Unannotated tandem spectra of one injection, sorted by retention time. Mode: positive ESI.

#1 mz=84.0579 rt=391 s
55.0550;3
56.0502;79
70.0990;3
74.9184;3
84.0560;100

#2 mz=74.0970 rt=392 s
56.0502;14
57.0343;6
57.0704;1
71.5904;2
74.0970;100

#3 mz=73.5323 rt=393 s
56.0502;100
57.0342;49
69.8937;9

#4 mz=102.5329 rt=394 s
56.9655;100
70.0131;15
79.0184;42
88.0235;18

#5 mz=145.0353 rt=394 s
60.9871;4
62.9297;11
78.9974;6
84.9601;3
97.0079;13
103.9557;4
104.0090;3
120.0238;3
121.9662;32
122.0193;100
140.0297;4
145.0350;22

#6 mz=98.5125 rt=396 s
56.9655;100
57.0455;5
70.0656;5

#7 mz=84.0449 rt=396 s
56.0502;18
84.0448;100

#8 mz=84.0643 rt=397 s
56.0502;100

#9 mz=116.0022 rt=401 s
56.9654;5
58.0071;2
58.0657;2
60.0451;4
70.0657;100
74.0241;5
77.9210;2
81.0073;2
88.0761;4
98.0603;2

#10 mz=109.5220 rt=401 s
67.0548;2
69.0453;3
72.9376;5
77.9991;14
86.0069;4
87.0044;100
90.9482;3
96.0096;10
98.0139;2

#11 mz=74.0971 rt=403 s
56.0502;13
57.0341;7
57.0706;2
74.0969;100

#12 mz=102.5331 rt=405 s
56.9655;100
70.0131;17
70.9891;4
79.0183;40
88.0235;29

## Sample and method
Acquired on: Q Exactive Plus
Study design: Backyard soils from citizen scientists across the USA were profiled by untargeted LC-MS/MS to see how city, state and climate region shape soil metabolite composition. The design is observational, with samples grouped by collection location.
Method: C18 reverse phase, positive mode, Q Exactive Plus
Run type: pooled QC
Study: Universtiy of Oklahoma USA soils 2019
